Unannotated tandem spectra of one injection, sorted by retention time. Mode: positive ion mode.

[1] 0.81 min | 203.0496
115.0526 / 327; 117.0570 / 280; 118.0636 / 983; 130.0636 / 178; 132.0789 / 468; 142.0644 / 295; 143.0704 / 507; 144.0792 / 352; 146.0575 / 999; 170.0597 / 214

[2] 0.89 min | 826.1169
188.0692 / 432; 189.0711 / 42; 205.0961 / 115; 622.0275 / 999; 623.0338 / 122

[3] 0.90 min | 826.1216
188.0690 / 439; 189.0715 / 62; 205.0957 / 89; 622.0287 / 999; 623.0305 / 154

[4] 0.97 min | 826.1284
188.0705 / 235; 189.0664 / 68; 203.0535 / 205; 205.0953 / 150; 621.9507 / 43; 622.0294 / 999; 623.0167 / 42; 623.0449 / 59; 644.0001 / 78

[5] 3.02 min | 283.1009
144.0714 / 133; 152.0232 / 180; 154.0244 / 78; 178.0308 / 80; 180.0201 / 999; 181.0205 / 83; 182.0157 / 302; 183.0183 / 109; 222.0316 / 97; 224.0286 / 97

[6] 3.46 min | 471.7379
86.0945 / 176; 110.0704 / 654; 159.0897 / 489; 169.0731 / 288; 170.0602 / 158; 296.1478 / 999; 306.1173 / 366; 324.1440 / 753; 325.1481 / 177; 435.1751 / 198

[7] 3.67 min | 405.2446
196.0815 / 76; 207.0497 / 154; 218.0978 / 117; 225.0651 / 62; 233.0626 / 115; 240.1087 / 71; 251.0799 / 173; 277.0896 / 111; 403.2109 / 139; 405.2451 / 999

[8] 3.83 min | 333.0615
212.0939 / 90; 213.1008 / 181; 226.0717 / 358; 227.1155 / 92; 229.0953 / 111; 240.0878 / 213; 241.0956 / 999; 242.0993 / 121; 255.1117 / 192; 283.1046 / 246

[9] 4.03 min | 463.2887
137.0598 / 164; 175.0751 / 75; 203.0702 / 999; 204.0737 / 64; 288.1605 / 725; 289.1574 / 143; 293.0730 / 64; 326.9876 / 53; 463.2865 / 713

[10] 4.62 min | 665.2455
187.0862 / 118; 188.0690 / 414; 205.0961 / 330; 233.0914 / 492; 291.0940 / 151; 315.0964 / 798; 315.1314 / 999; 316.1346 / 220; 333.1061 / 129; 443.1443 / 165

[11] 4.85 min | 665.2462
188.0697 / 659; 205.0952 / 299; 229.0979 / 324; 233.0888 / 386; 315.0973 / 918; 315.1323 / 999; 425.1311 / 270; 443.1428 / 451; 511.1956 / 480; 529.2084 / 344

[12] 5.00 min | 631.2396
141.0161 / 75; 227.0799 / 102; 241.0983 / 121; 255.1096 / 109; 299.1376 / 79; 301.1176 / 93; 345.1425 / 999; 346.1519 / 159; 381.3164 / 167; 382.3175 / 63

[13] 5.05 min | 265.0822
152.0611 / 293; 153.0661 / 54; 165.0678 / 295; 166.0746 / 180; 167.0842 / 999; 168.0874 / 130

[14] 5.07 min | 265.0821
152.0606 / 289; 165.0687 / 301; 166.0745 / 156; 167.0838 / 999; 168.0881 / 107

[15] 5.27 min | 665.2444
188.0704 / 700; 205.0928 / 457; 233.0908 / 434; 299.1385 / 525; 315.0945 / 999; 315.1340 / 771; 511.1963 / 370; 528.2002 / 258; 529.2052 / 316; 569.2060 / 263

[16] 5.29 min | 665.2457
172.0769 / 249; 188.0691 / 538; 229.0983 / 295; 233.0892 / 585; 299.1376 / 373; 315.0945 / 999; 315.1318 / 691; 316.1322 / 323; 511.1924 / 347; 529.2070 / 223

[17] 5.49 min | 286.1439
115.0508 / 197; 116.0549 / 42; 135.0402 / 267; 136.0451 / 46; 143.0460 / 253; 159.0425 / 42; 171.0400 / 212; 173.0531 / 76; 201.0504 / 999; 202.0578 / 93

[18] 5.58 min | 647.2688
190.0840 / 94; 205.0953 / 65; 255.1122 / 82; 299.1372 / 999; 300.1406 / 286; 301.1157 / 111; 327.1316 / 91; 441.1623 / 110; 443.1793 / 109; 647.2704 / 216

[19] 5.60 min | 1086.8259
120.0787 / 657; 129.0999 / 280; 136.0757 / 388; 141.0995 / 187; 169.0960 / 307; 270.1392 / 308; 288.1546 / 999; 289.1530 / 185; 416.2129 / 203; 440.2083 / 141

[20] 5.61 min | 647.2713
190.0833 / 102; 255.1149 / 71; 286.1266 / 57; 299.1363 / 999; 300.1396 / 201; 301.1194 / 68; 327.1280 / 82; 441.1644 / 77; 443.1788 / 84; 647.2685 / 156

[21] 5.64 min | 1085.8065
101.0705 / 252; 120.0797 / 484; 129.0991 / 202; 136.0734 / 569; 169.0993 / 301; 288.1557 / 999; 289.1567 / 232; 416.2107 / 158; 440.2156 / 245; 574.2726 / 150

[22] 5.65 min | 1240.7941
120.0796 / 117; 136.0735 / 259; 169.0903 / 166; 230.1130 / 109; 270.1445 / 127; 288.1519 / 999; 289.1562 / 132; 398.1988 / 156; 416.2101 / 316; 440.2125 / 238

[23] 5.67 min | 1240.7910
136.0753 / 159; 169.0971 / 249; 184.0730 / 109; 191.1042 / 101; 270.1404 / 128; 288.1552 / 999; 289.1574 / 99; 416.2104 / 409; 417.2211 / 105; 440.2149 / 289

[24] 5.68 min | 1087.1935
120.0785 / 350; 136.0769 / 274; 141.1015 / 192; 169.0981 / 245; 216.0999 / 176; 270.1469 / 344; 288.1551 / 999; 289.1597 / 203; 416.2154 / 295; 440.2081 / 197

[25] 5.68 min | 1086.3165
120.0816 / 453; 136.0772 / 514; 141.1022 / 162; 169.0963 / 258; 216.0961 / 190; 270.1458 / 289; 288.1552 / 999; 289.1605 / 263; 416.2181 / 212; 440.2144 / 280

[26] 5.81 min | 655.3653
165.0878 / 374; 166.0942 / 83; 205.1198 / 50; 339.1751 / 999; 340.1790 / 202

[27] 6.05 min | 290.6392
104.1047 / 698; 112.9896 / 279; 124.9991 / 310; 162.9475 / 316; 172.9526 / 371; 184.0725 / 999; 190.9613 / 322; 198.9673 / 422; 216.9780 / 813; 228.9782 / 409

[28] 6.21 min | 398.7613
125.0001 / 129; 146.9942 / 56; 163.0158 / 291; 184.0708 / 251; 313.2079 / 114; 319.1921 / 285; 331.2118 / 114; 337.2041 / 999; 338.2056 / 111; 339.2240 / 88

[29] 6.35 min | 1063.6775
104.1060 / 221; 184.0732 / 443; 502.3340 / 55; 520.3448 / 999; 521.3481 / 255; 526.3336 / 48; 544.3453 / 951; 545.3489 / 264; 546.3524 / 46; 1063.6860 / 184

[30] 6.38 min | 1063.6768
104.1060 / 333; 184.0727 / 552; 483.2490 / 130; 520.3421 / 999; 521.3453 / 248; 542.3248 / 200; 543.3263 / 60; 544.3423 / 904; 545.3438 / 243; 1063.6809 / 114

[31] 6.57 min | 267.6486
104.1064 / 686; 124.9998 / 225; 136.9311 / 307; 162.9474 / 300; 172.9526 / 318; 184.0739 / 999; 190.9622 / 424; 198.9685 / 220; 216.9802 / 471; 228.9784 / 251

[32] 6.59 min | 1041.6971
104.1061 / 217; 184.0733 / 472; 478.3311 / 53; 496.3429 / 999; 497.3463 / 252; 528.3499 / 45; 546.3586 / 916; 547.3621 / 268; 548.3678 / 41; 1041.6959 / 159

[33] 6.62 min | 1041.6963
104.1064 / 336; 184.0733 / 999; 459.2500 / 111; 496.3416 / 756; 497.3476 / 179; 518.3232 / 196; 522.3580 / 235; 544.3431 / 233; 546.3604 / 624; 547.3624 / 185

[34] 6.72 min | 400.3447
85.0274 / 718; 144.1015 / 357; 163.0150 / 136; 184.0734 / 105; 239.2373 / 93; 319.1943 / 142; 337.2083 / 476; 338.2074 / 109; 341.2705 / 218; 400.3458 / 999

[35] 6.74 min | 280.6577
104.1077 / 696; 136.9296 / 214; 154.9415 / 185; 162.9466 / 265; 172.9526 / 274; 184.0727 / 999; 190.9630 / 407; 198.9685 / 342; 216.9783 / 432; 228.9809 / 286

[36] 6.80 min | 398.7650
163.0157 / 243; 184.0680 / 237; 198.9708 / 98; 313.2120 / 120; 319.1978 / 534; 331.2177 / 155; 337.1485 / 90; 337.2046 / 999; 338.2075 / 199; 339.2212 / 170

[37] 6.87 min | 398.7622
124.9999 / 120; 163.0129 / 242; 184.0686 / 149; 216.9763 / 101; 313.2007 / 187; 319.1945 / 380; 331.2133 / 157; 337.2049 / 999; 338.2091 / 267; 339.2148 / 95

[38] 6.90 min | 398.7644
108.9958 / 58; 124.9980 / 164; 163.0169 / 163; 184.0761 / 123; 313.2080 / 120; 319.1944 / 293; 331.2199 / 159; 337.2076 / 999; 338.2071 / 174; 339.2271 / 221

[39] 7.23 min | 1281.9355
104.1067 / 48; 184.0746 / 999; 185.0778 / 63; 524.3770 / 559; 525.3811 / 146; 758.5770 / 426; 759.5815 / 205; 760.5900 / 112; 1281.9448 / 172

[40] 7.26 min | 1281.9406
104.1057 / 52; 184.0720 / 999; 185.0752 / 45; 524.3687 / 405; 525.3720 / 109; 758.5655 / 304; 759.5688 / 149; 760.5767 / 91; 1281.9338 / 125

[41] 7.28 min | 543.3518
104.1064 / 430; 146.9809 / 218; 184.0718 / 174; 216.9781 / 54; 299.0622 / 132; 300.0652 / 46; 341.3056 / 251; 443.2586 / 42; 487.2799 / 999; 506.3603 / 82

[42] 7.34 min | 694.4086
129.0870 / 114; 143.1081 / 172; 147.0464 / 306; 177.1101 / 110; 184.0751 / 999; 185.0756 / 125; 187.1304 / 101; 191.0746 / 120; 191.1263 / 141; 205.1461 / 117

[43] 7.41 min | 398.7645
124.9999 / 186; 163.0141 / 177; 184.0730 / 445; 313.2061 / 135; 319.1971 / 459; 320.1961 / 138; 331.2174 / 177; 337.2070 / 999; 338.2071 / 216; 339.2213 / 241

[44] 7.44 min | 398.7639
86.0927 / 82; 124.9980 / 164; 163.0172 / 319; 184.0759 / 395; 319.1965 / 181; 320.1974 / 79; 331.2139 / 80; 337.2072 / 999; 338.2140 / 226; 339.2213 / 185

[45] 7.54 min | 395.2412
177.0128 / 32; 182.9936 / 27; 184.0768 / 225; 185.0849 / 30; 262.2547 / 30; 264.2711 / 85; 303.1871 / 118; 339.1805 / 64; 393.2275 / 80; 395.2415 / 999

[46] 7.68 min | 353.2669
124.9998 / 168; 130.9999 / 50; 174.9901 / 40; 184.0735 / 999; 185.0773 / 63; 189.0114 / 49; 264.2680 / 476; 265.2745 / 94

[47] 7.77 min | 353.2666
125.0002 / 144; 149.0154 / 77; 184.0730 / 999; 185.0769 / 94; 223.0507 / 58; 264.2691 / 585; 265.2713 / 127; 331.2150 / 72; 332.2256 / 52; 353.2653 / 144

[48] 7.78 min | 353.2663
124.9969 / 210; 149.0086 / 45; 167.0219 / 43; 184.0720 / 999; 223.0444 / 43; 256.2596 / 68; 264.2689 / 536; 265.2704 / 92; 313.2018 / 67; 353.2646 / 127

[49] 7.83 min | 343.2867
86.0956 / 82; 124.9984 / 222; 184.0718 / 999; 185.0731 / 52; 264.2682 / 490; 265.2742 / 122

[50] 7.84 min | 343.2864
98.9855 / 53; 124.9982 / 261; 184.0730 / 999; 185.0781 / 40; 264.2675 / 434; 265.2714 / 73

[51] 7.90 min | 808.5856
146.9808 / 210; 184.0726 / 999; 603.5372 / 55; 623.5028 / 53; 625.5200 / 131; 626.5229 / 53; 749.5118 / 111; 750.5168 / 51; 806.5731 / 52; 808.5865 / 141

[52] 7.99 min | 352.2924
86.0947 / 50; 124.9987 / 176; 184.0725 / 999; 185.0752 / 79; 264.2689 / 601; 265.2723 / 118

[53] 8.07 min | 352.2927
86.0945 / 45; 124.9990 / 201; 184.0723 / 999; 185.0755 / 65; 264.2677 / 567; 265.2720 / 119

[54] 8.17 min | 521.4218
95.0876 / 47; 104.1083 / 101; 109.0977 / 72; 124.9981 / 110; 163.1475 / 49; 175.1511 / 94; 184.0730 / 999; 189.1653 / 46; 215.1823 / 53; 264.2641 / 56

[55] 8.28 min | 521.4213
104.1060 / 120; 149.0611 / 113; 161.1360 / 130; 167.0674 / 232; 184.0716 / 999; 195.0635 / 185; 213.0762 / 101; 223.0599 / 178; 241.0678 / 146; 251.1271 / 120

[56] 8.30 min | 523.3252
86.0940 / 9; 104.1033 / 11; 184.0724 / 103; 185.0741 / 13; 196.0707 / 7; 465.2474 / 9; 467.2642 / 85; 468.2697 / 11; 521.3127 / 56; 523.3251 / 999

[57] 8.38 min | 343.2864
107.0817 / 70; 124.9997 / 324; 184.0718 / 999; 185.0740 / 105; 236.2414 / 59; 256.2632 / 101; 262.2519 / 143; 264.2663 / 462; 265.2520 / 92; 339.2295 / 76

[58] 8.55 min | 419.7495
86.0963 / 220; 124.9971 / 367; 163.0137 / 884; 170.9984 / 196; 172.9903 / 170; 174.9861 / 235; 181.0227 / 241; 184.0728 / 999; 189.0065 / 239; 201.0073 / 156

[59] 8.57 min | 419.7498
124.9985 / 388; 130.9959 / 201; 140.9837 / 200; 163.0124 / 424; 166.9993 / 148; 174.9911 / 165; 184.0739 / 999; 184.9847 / 170; 189.0065 / 162; 223.0262 / 157

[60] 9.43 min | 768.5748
184.0724 / 999; 185.0747 / 53; 339.2875 / 56; 341.3048 / 55; 625.5200 / 144; 626.5231 / 77; 627.5358 / 113; 628.5406 / 45

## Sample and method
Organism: Homo sapiens
MS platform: maXis
Sample: material: plasma
Study: S aureus infection biomarkers
Tags: GNPS, Metabolomics, plasma, human
